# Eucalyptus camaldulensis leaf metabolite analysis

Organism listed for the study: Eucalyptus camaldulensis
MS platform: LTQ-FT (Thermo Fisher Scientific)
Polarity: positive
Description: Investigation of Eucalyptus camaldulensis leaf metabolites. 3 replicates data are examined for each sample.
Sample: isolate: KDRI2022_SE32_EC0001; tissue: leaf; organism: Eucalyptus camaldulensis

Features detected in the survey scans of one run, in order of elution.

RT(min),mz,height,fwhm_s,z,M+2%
32.93,369.191,5.2e4,13,-,-
32.93,659.126,3.1e4,8,-,-
32.93,810.902,1.4e4,19,-,-
32.95,502.229,7.1e4,13,-,-
32.95,311.995,1.8e4,46,-,-
32.97,633.186,2.5e4,13,-,-
33.00,271.188,1.9e4,19,-,-
33.00,509.238,1.5e4,11,-,-
33.00,391.173,1.3e4,13,-,-
33.00,1008.990,1.1e4,8,-,-
33.00,1124.597,1.0e4,8,-,-
33.06,561.182,6.0e4,10,-,-
33.06,578.209,4.9e4,12,-,-
33.06,815.276,4.6e4,10,-,-
33.06,793.294,3.8e4,7,-,-
33.06,376.028,3.2e4,32,-,-
33.06,481.103,3.0e4,9,-,-
33.06,385.186,2.9e4,11,-,-
33.06,831.241,2.4e4,7,-,-
33.06,979.308,1.6e4,5,-,-
33.06,1005.427,1.2e4,8,-,-
33.06,610.298,1.2e4,43,-,-
33.08,399.129,6.3e4,10,-,-
33.08,277.107,2.8e4,12,-,-
33.08,881.347,2.3e4,16,-,-
33.08,379.139,2.2e4,12,-,-
33.08,361.129,1.9e4,12,-,-
33.08,374.145,1.7e4,9,-,-
33.08,379.101,1.3e4,9,-,-
33.10,271.188,2.0e4,13,-,-
33.10,507.193,1.1e4,18,-,-
33.13,308.001,5.1e4,38,-,-
33.13,1067.362,3.7e4,11,1,-
33.13,903.328,2.8e4,8,1,-
33.13,480.663,2.2e4,8,-,-
33.13,1062.407,1.9e4,8,-,-
33.13,359.746,1.5e4,22,-,-
33.13,1045.381,1.5e4,8,-,-
33.16,702.248,3.7e4,7,2,-
33.16,507.242,2.8e4,16,-,-
33.16,315.072,2.2e4,12,-,-
33.16,311.995,1.5e4,13,-,-
33.19,333.082,4.8e4,11,-,-
33.19,485.193,2.8e4,11,-,-
33.19,569.156,1.8e4,16,-,-
33.19,627.230,1.4e4,20,-,-
33.22,485.186,7.2e4,13,1,-
33.22,585.217,6.0e4,10,1,-
33.22,563.235,5.4e4,12,-,-
33.22,485.211,5.0e4,14,1,-
33.22,504.176,4.0e4,12,2,-
33.22,502.211,3.7e4,13,1,-
33.22,580.261,3.4e4,12,-,-
33.22,502.238,3.2e4,14,-,-
33.22,746.275,2.9e4,14,2,-
33.22,502.219,2.3e4,11,-,-
33.22,1093.480,2.2e4,14,-,-
33.22,988.374,2.1e4,8,-,-
33.22,303.105,2.0e4,18,-,-
33.22,486.189,1.9e4,16,-,-
33.22,991.313,1.9e4,11,1,-
33.22,575.172,1.6e4,10,-,-
33.22,969.335,1.3e4,10,-,-
33.22,433.205,1.1e4,6,-,-
33.22,991.416,1.0e4,8,-,-
33.25,323.618,2.4e4,12,-,-
33.25,505.193,2.2e4,11,-,-
33.25,609.271,1.3e4,33,-,-
33.29,376.028,3.0e4,10,-,-
33.29,422.239,1.1e4,9,-,-
33.32,377.042,3.8e4,19,-,-
33.32,811.421,3.8e4,77,-,-
33.32,516.245,2.7e4,9,-,-
33.32,449.224,1.5e4,10,-,-
33.32,811.922,1.2e4,19,-,-
33.32,683.256,1.2e4,10,-,-
33.32,482.167,1.2e4,11,-,-
33.35,521.201,3.2e4,12,-,-
33.35,469.354,1.7e4,129,-,-
33.35,705.396,1.2e4,9,-,-
33.35,469.205,1.1e4,13,-,-
33.38,524.214,2.8e4,10,-,-
33.38,540.613,1.1e4,15,-,-
33.38,529.169,1.1e4,8,-,-
33.40,623.102,2.1e4,9,-,-
33.40,535.146,1.5e4,7,-,-
33.42,601.120,6.5e4,11,1,-
33.42,385.186,4.6e4,7,-,-
33.42,471.090,2.0e4,9,-,-
33.42,440.250,1.4e4,8,-,-
33.45,449.108,5.0e4,11,-,-
33.45,445.205,1.8e4,11,-,-
33.45,371.207,1.7e4,11,-,-
33.47,531.281,2.0e4,11,-,-
33.47,481.161,1.1e4,16,-,-
33.51,411.163,6.1e4,7,1,-
33.51,583.135,1.9e4,16,-,-
33.51,1014.314,1.2e4,12,-,-
33.54,518.155,3.7e4,12,2,-
33.54,310.095,2.7e4,16,-,-
